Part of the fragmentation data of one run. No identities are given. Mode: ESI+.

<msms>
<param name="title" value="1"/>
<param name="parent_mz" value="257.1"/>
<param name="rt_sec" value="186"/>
<mz>95.0 98.9 101.9 107.0 116.9 119.9 123.0 135.0 135.0 137.0 153.0 163.0 168.0 177.0 177.0 195.0 197.9 199.0</mz>
<h>58 90 33 73 58 17 100 33 28 33 15 48 11 12 22 28 14 12</h>
</msms>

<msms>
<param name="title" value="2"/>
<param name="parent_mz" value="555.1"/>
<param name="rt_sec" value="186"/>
<mz>195.1 199.1 211.0 225.0 225.1 229.0 237.0 243.1 255.0 257.1 271.0 273.0 289.0 297.0 315.0 316.0 333.0 417.0</mz>
<h>12 100 16 10 29 26 13 12 48 9 24 58 14 12 60 20 65 12</h>
</msms>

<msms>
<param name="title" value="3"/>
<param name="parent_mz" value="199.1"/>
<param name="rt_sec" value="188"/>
<mz>131.0 157.0 158.0 182.0 184.0 185.0 199.1</mz>
<h>7 10 8 4 100 12 82</h>
</msms>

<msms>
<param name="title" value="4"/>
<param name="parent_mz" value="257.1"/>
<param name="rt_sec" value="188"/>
<mz>95.0 98.9 101.9 107.0 116.9 119.9 121.0 123.0 135.0 135.0 137.0 153.0 155.9 163.0 177.0 195.0 199.0 216.0</mz>
<h>55 86 38 100 46 20 13 98 47 43 39 18 14 47 16 24 12 14</h>
</msms>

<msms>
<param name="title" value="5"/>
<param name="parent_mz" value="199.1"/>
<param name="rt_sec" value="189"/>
<mz>131.0 157.0 158.0 184.0 185.0 199.1</mz>
<h>8 9 10 100 12 88</h>
</msms>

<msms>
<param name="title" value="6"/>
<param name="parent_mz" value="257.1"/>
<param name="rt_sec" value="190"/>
<mz>95.0 98.9 101.9 107.0 116.9 119.0 119.9 123.0 135.0 135.0 137.0 153.0 163.0 177.0 195.0 197.9 213.0 216.0</mz>
<h>78 87 35 78 51 13 22 100 34 36 29 19 51 11 24 17 12 15</h>
</msms>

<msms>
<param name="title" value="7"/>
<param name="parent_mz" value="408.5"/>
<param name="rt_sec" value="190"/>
<mz>79.0 123.0 155.0 163.0 196.0 205.0 205.5 221.0 225.1 226.0 257.0 257.1 301.0 331.0 345.0 363.0 381.0 382.0</mz>
<h>19 15 10 21 25 100 20 10 10 49 10 61 20 11 13 39 67 14</h>
</msms>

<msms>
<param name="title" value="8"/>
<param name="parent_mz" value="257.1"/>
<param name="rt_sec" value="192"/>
<mz>95.0 98.9 101.9 105.0 107.0 116.9 119.9 121.0 123.0 135.0 135.0 137.0 153.0 163.0 177.0 195.0 199.0 216.0</mz>
<h>64 57 33 11 89 47 15 15 100 29 29 31 19 62 13 23 9 16</h>
</msms>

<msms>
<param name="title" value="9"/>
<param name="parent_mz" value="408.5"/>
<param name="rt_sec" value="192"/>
<mz>79.0 123.0 163.0 196.0 205.0 205.5 206.0 226.0 226.5 257.1 258.1 301.0 323.0 331.0 345.0 349.0 363.0 381.0</mz>
<h>23 11 14 16 100 21 12 44 14 58 16 12 13 19 11 18 27 38</h>
</msms>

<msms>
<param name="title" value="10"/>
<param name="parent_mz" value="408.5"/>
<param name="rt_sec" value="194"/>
<mz>79.0 123.0 163.0 196.0 205.0 205.5 225.1 226.0 257.1 258.1 300.0 301.0 331.0 349.0 361.0 363.0 379.0 381.0</mz>
<h>18 19 21 22 100 25 12 43 91 17 12 13 23 69 33 44 75 38</h>
</msms>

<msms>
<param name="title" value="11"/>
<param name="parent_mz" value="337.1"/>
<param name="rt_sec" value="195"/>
<mz>95.0 98.9 101.9 107.0 119.9 123.0 135.0 137.9 155.9 163.0 179.9 195.0 197.0 197.9 216.0 218.0 257.1 258.1</mz>
<h>8 10 39 10 16 35 6 15 11 25 33 11 6 72 100 6 40 6</h>
</msms>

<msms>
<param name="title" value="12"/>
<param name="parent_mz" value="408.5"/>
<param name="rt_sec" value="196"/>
<mz>79.0 123.0 163.0 175.0 196.0 205.0 205.5 226.0 257.1 331.0 345.0 349.0 350.0 361.0 363.0 379.0 380.0 381.0</mz>
<h>14 23 20 12 16 100 35 14 60 38 26 92 13 47 36 79 16 38</h>
</msms>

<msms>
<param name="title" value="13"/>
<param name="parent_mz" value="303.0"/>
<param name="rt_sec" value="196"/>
<mz>79.0 116.0 125.0 137.0 146.0 153.0 166.0 175.0 175.5 184.0 196.0 197.5 205.0 205.5 206.0 226.0 229.0 303.0</mz>
<h>17 8 7 8 11 8 5 69 14 8 26 6 100 16 4 5 12 76</h>
</msms>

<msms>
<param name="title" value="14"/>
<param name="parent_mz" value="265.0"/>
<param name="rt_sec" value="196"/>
<mz>79.0 166.0 175.0 175.5 184.0 196.0 196.5 197.5 205.0 205.5 206.0</mz>
<h>19 5 74 18 15 25 7 8 100 22 8</h>
</msms>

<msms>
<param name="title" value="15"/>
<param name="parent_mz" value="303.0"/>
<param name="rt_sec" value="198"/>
<mz>79.0 116.0 125.0 137.0 146.0 153.0 166.0 175.0 175.5 184.0 196.0 197.5 205.0 205.5 229.0 257.0 285.0 303.0</mz>
<h>18 9 5 8 10 10 5 72 13 9 19 8 100 22 7 7 5 67</h>
</msms>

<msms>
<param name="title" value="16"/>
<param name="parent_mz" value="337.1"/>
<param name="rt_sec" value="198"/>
<mz>95.0 98.9 101.9 107.0 119.9 123.0 135.0 137.0 137.9 155.9 163.0 179.9 195.0 197.0 197.9 216.0 257.1 258.1</mz>
<h>6 10 34 15 16 46 8 7 9 7 28 43 14 8 82 100 49 11</h>
</msms>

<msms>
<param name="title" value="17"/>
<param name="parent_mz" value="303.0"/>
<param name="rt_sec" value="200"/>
<mz>79.0 116.0 125.0 137.0 146.0 175.0 175.5 184.0 196.0 196.5 197.5 205.0 205.5 206.0 295.0 303.0</mz>
<h>15 7 9 4 13 71 11 8 27 5 6 100 22 7 5 35</h>
</msms>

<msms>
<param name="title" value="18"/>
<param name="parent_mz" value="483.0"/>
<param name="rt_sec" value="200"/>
<mz>163.0 205.0 225.1 234.0 239.0 257.1 276.0 276.5 277.0 285.0 285.5 286.0 331.0 347.0 381.0</mz>
<h>4 5 11 5 4 6 75 25 9 100 31 8 15 6 5</h>
</msms>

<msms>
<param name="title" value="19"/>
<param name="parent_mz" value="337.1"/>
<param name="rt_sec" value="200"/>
<mz>95.0 101.9 107.0 119.9 121.0 123.0 124.0 135.0 137.0 137.9 163.0 164.0 179.9 195.0 197.9 216.0 257.1 258.1</mz>
<h>11 21 24 9 5 82 6 19 13 6 62 8 17 5 40 49 100 14</h>
</msms>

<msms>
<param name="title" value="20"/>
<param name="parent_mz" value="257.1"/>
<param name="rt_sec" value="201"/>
<mz>95.0 98.9 107.0 108.0 116.9 119.0 121.0 121.0 123.0 124.0 135.0 137.0 163.0 164.0 199.0 239.0 255.0 257.1</mz>
<h>64 10 91 7 9 5 10 11 100 7 39 36 54 5 10 8 9 7</h>
</msms>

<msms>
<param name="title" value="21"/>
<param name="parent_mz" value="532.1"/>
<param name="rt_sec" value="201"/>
<mz>257.1 258.1 276.0 279.0 280.0 285.0 287.0</mz>
<h>100 21 9 81 7 11 4</h>
</msms>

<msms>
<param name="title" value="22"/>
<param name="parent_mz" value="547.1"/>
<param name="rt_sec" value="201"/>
<mz>199.1 257.1 258.1 276.0 285.0 287.0 288.0 289.0 303.0 331.0 337.1 350.1 379.0 407.1 421.0 423.0 424.0 469.1</mz>
<h>9 68 9 14 31 100 90 15 9 12 10 7 13 12 9 9 8 8</h>
</msms>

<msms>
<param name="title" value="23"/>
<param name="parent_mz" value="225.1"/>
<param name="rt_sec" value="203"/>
<mz>157.0 168.0 183.1 210.1 211.1 225.1</mz>
<h>2 2 2 43 5 100</h>
</msms>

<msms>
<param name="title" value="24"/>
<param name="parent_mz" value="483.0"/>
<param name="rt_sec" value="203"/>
<mz>211.0 229.0 255.0 287.0 303.0 327.0 345.0 347.0 361.0 363.0 364.0 379.0 380.0 381.0 382.0 383.0 407.0 423.0</mz>
<h>5 9 7 8 7 9 27 21 23 51 11 32 7 100 18 6 5 25</h>
</msms>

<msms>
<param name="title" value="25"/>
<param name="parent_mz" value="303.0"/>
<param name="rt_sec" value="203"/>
<mz>79.0 137.0 146.0 153.0 165.0 175.0 183.0 184.0 196.0 201.0 205.0 205.5 206.0 229.0 247.0 257.0 285.0 303.0</mz>
<h>4 8 3 14 4 19 3 4 7 6 29 4 3 9 3 7 5 100</h>
</msms>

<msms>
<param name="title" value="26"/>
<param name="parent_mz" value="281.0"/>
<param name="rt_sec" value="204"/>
<mz>79.0 116.0 190.0 193.0 199.0 199.1 207.0 211.0 219.0 220.0 221.0 225.0 229.0 237.0 243.0 255.0 259.0 271.0</mz>
<h>100 12 15 15 8 10 14 36 9 12 13 30 36 20 20 25 9 8</h>
</msms>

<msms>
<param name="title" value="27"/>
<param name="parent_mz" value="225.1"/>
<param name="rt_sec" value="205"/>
<mz>157.0 175.0 183.1 208.1 209.1 210.1 211.1 225.1</mz>
<h>2 2 3 2 2 42 4 100</h>
</msms>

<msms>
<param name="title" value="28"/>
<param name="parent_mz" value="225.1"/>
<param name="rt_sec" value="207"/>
<mz>140.0 157.0 161.0 163.0 167.0 168.0 183.1 208.1 209.1 210.1 211.1 225.1</mz>
<h>2 2 2 3 2 2 2 2 2 40 4 100</h>
</msms>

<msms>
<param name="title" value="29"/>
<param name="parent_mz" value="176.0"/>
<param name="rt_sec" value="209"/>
<mz>76.9 86.0 87.4 95.0 96.0 96.5 99.4 104.0 108.5 109.4 116.0 117.5 118.0 118.5 125.0 126.5 146.0</mz>
<h>5 23 5 78 5 6 7 26 51 5 38 100 6 12 28 11 4</h>
</msms>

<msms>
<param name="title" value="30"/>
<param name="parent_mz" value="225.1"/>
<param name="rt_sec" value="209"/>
<mz>147.9 161.0 163.0 167.0 183.1 208.1 210.1 211.1 225.1</mz>
<h>2 2 3 2 3 2 40 3 100</h>
</msms>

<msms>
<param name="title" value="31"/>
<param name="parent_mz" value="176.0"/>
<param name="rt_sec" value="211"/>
<mz>76.9 86.0 87.4 95.0 96.0 96.5 99.4 104.0 108.5 109.4 116.0 117.0 117.5 118.0 118.5 125.0 126.5 146.0</mz>
<h>6 22 6 64 5 4 7 24 48 5 39 4 100 5 12 25 9 4</h>
</msms>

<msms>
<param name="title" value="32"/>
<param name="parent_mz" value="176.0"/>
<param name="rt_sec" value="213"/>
<mz>76.9 86.0 87.4 95.0 96.0 96.5 99.4 104.0 108.5 109.4 116.0 117.0 117.5 118.0 118.5 125.0 126.5 146.0</mz>
<h>5 21 5 68 4 5 9 25 51 5 36 5 100 7 10 28 10 4</h>
</msms>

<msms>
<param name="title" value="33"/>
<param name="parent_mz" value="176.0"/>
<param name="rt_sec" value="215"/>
<mz>76.9 86.0 87.4 95.0 96.0 96.5 99.4 104.0 108.5 109.4 116.0 117.0 117.5 118.0 118.5 125.0 126.5 146.0</mz>
<h>6 21 5 69 5 4 8 25 50 4 37 5 100 6 11 29 9 4</h>
</msms>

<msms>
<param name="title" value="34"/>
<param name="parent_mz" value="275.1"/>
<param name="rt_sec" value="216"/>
<mz>79.0 107.0 108.0 151.0 169.0 199.1 207.0 225.0 243.0 261.0</mz>
<h>17 100 9 6 8 13 10 19 32 10</h>
</msms>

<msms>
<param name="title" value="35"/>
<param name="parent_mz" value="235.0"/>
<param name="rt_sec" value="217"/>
<mz>79.0 98.9 107.0 116.0 150.9 175.0 176.9 183.0 189.0 193.0 197.0 199.0 201.0 207.0 215.0 219.0 225.0 226.0</mz>
<h>71 12 45 8 8 16 18 11 14 16 9 13 21 55 8 18 100 10</h>
</msms>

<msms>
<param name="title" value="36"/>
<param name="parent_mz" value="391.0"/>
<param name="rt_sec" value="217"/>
<mz>107.0 149.0 172.9 190.9 207.0 215.0 225.0 243.0 261.0 295.0 313.0 317.0 331.0 332.0 349.0 350.0 363.0 389.2</mz>
<h>5 10 7 7 6 5 8 24 6 5 25 4 100 23 72 8 5 8</h>
</msms>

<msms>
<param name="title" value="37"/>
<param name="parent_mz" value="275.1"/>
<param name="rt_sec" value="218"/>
<mz>79.0 107.0 108.0 169.0 199.1 207.0 225.0 243.0 261.0</mz>
<h>8 100 6 10 4 5 8 16 5</h>
</msms>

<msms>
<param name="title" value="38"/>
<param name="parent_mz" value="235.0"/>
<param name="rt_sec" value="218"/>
<mz>79.0 81.0 98.9 107.0 108.0 153.0 155.0 172.9 189.0 190.9 195.0 197.0 207.0 213.0 219.0 223.0 225.0 229.0</mz>
<h>70 8 15 34 8 8 13 11 19 8 10 8 36 8 21 19 100 9</h>
</msms>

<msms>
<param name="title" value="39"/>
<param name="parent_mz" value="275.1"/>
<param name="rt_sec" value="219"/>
<mz>79.0 107.0 108.0 169.0 199.1 207.0 225.0 243.0 261.0</mz>
<h>11 100 8 9 12 6 11 23 7</h>
</msms>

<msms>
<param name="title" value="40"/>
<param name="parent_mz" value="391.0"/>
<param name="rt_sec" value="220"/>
<mz>107.0 147.0 149.0 149.0 172.9 188.9 190.9 215.0 225.0 243.0 261.0 313.0 331.0 332.0 333.0 349.0 350.1 363.0</mz>
<h>13 12 25 15 16 11 18 12 12 19 17 21 100 17 13 57 20 12</h>
</msms>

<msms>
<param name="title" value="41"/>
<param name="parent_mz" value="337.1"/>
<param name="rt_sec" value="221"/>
<mz>98.9 101.9 119.9 135.0 137.9 147.0 155.9 177.0 179.9 195.0 197.0 197.9 199.0 199.9 213.0 216.0 218.0 258.0</mz>
<h>7 37 20 5 12 11 7 6 31 8 5 79 4 5 5 100 5 6</h>
</msms>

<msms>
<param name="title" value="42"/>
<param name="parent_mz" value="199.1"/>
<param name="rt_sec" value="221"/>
<mz>131.0 157.0 158.0 182.0 184.0 185.0 199.1</mz>
<h>7 9 8 4 100 10 87</h>
</msms>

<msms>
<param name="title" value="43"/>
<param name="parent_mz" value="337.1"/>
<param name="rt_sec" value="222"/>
<mz>98.9 101.9 119.0 119.9 137.9 145.0 147.0 155.9 177.0 177.0 179.9 195.0 197.0 197.9 213.0 216.0 217.0 258.0</mz>
<h>10 40 5 21 14 6 13 11 5 12 34 14 6 75 5 100 6 8</h>
</msms>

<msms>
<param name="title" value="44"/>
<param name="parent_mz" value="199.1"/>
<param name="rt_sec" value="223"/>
<mz>131.0 157.0 158.0 184.0 185.0 199.1</mz>
<h>8 10 8 100 10 82</h>
</msms>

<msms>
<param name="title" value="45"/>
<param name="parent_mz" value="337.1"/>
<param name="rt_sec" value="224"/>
<mz>98.9 101.9 116.9 117.0 119.0 119.9 137.9 145.0 147.0 149.0 155.9 177.0 179.9 195.0 197.0 197.9 216.0 218.0</mz>
<h>8 34 7 7 9 16 14 38 56 8 9 51 34 10 9 81 100 6</h>
</msms>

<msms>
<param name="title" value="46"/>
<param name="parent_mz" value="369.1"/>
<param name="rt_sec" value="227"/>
<mz>117.0 145.0 146.0 149.0 161.0 177.0 178.0 253.1 285.1</mz>
<h>10 68 6 11 7 100 12 5 6</h>
</msms>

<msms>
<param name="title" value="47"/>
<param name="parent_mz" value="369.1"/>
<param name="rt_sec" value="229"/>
<mz>117.0 145.0 146.0 149.0 161.0 177.0 178.0 253.1 285.1</mz>
<h>12 68 8 12 7 100 10 5 4</h>
</msms>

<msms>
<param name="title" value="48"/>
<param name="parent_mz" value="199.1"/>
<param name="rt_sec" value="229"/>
<mz>131.0 156.0 157.0 158.0 182.0 184.0 185.0 199.1</mz>
<h>8 4 7 9 6 97 11 100</h>
</msms>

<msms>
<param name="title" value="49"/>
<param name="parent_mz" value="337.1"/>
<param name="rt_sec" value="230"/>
<mz>98.9 101.9 116.9 119.9 135.0 137.9 145.0 147.0 155.9 177.0 178.1 179.9 195.0 197.9 216.0 218.0 258.0 276.0</mz>
<h>6 31 7 19 5 13 7 5 7 5 10 28 9 76 100 5 6 6</h>
</msms>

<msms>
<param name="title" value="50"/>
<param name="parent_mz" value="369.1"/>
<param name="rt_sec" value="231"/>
<mz>117.0 137.0 145.0 146.0 149.0 161.0 177.0 178.0 253.1</mz>
<h>12 5 60 6 9 6 100 11 6</h>
</msms>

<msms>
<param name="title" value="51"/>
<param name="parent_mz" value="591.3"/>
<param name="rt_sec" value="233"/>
<mz>233.1 278.2 279.2</mz>
<h>15 100 22</h>
</msms>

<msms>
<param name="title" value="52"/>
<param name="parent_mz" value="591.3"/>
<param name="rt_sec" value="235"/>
<mz>233.1 278.2 279.2 451.9</mz>
<h>15 100 21 5</h>
</msms>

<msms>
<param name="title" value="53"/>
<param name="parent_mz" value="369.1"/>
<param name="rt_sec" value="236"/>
<mz>117.0 145.0 146.0 149.0 161.0 170.9 177.0 178.0 247.1 253.1</mz>
<h>9 47 7 11 7 7 100 7 4 5</h>
</msms>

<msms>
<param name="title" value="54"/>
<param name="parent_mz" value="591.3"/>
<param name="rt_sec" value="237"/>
<mz>233.1 278.2 279.2 287.0 451.9 452.9</mz>
<h>12 100 17 9 27 4</h>
</msms>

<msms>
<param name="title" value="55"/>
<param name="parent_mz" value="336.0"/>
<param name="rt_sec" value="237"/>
<mz>98.9 101.9 116.9 119.9 135.0 137.9 155.9 177.0 179.0 179.9 195.0 196.0 197.0 197.9 213.0 216.0 218.0 258.0</mz>
<h>10 34 9 14 7 10 11 8 4 31 18 5 6 71 10 100 4 4</h>
</msms>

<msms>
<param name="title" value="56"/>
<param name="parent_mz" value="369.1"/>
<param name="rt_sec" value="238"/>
<mz>117.0 137.0 145.0 149.0 152.9 154.9 161.0 177.0 178.0 188.9 225.1 229.1 247.1 253.1 367.1</mz>
<h>7 4 72 11 5 4 7 100 9 6 5 5 6 9 5</h>
</msms>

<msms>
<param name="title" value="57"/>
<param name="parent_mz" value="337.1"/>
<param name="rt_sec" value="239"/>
<mz>98.9 101.9 116.9 119.9 137.9 155.9 177.0 179.9 195.0 197.0 197.9 213.0 216.0 217.0 218.0 276.0</mz>
<h>8 40 5 18 12 11 5 38 12 8 89 4 100 4 5 5</h>
</msms>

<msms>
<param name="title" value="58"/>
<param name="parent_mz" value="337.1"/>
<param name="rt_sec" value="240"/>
<mz>98.9 101.9 116.9 119.9 135.0 137.9 155.9 177.0 179.9 182.9 195.0 197.0 197.9 199.9 213.0 216.0 218.0 258.0</mz>
<h>10 31 6 16 7 15 8 5 30 5 13 7 71 5 6 100 6 7</h>
</msms>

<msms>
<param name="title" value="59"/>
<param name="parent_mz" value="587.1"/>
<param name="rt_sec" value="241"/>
<mz>250.2 257.0 258.0 273.0 278.2 279.2 285.0 286.0 287.0 302.0 303.0 304.0 444.1 450.0 451.9 453.0 558.0 587.1</mz>
<h>6 59 8 4 28 7 8 100 50 65 55 10 5 6 58 8 6 20</h>
</msms>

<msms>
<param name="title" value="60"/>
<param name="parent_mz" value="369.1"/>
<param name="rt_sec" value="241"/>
<mz>117.0 134.0 145.0 146.0 149.0 152.9 161.0 170.9 177.0 178.0 188.9 190.9 206.1 219.0 250.9 253.1 254.1 285.1</mz>
<h>11 5 70 5 9 7 14 5 100 14 9 5 8 4 7 8 6 10</h>
</msms>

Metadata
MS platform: impact HD
Sample: material: chemical mixture standard (5 uM); run type: standard
Dataset: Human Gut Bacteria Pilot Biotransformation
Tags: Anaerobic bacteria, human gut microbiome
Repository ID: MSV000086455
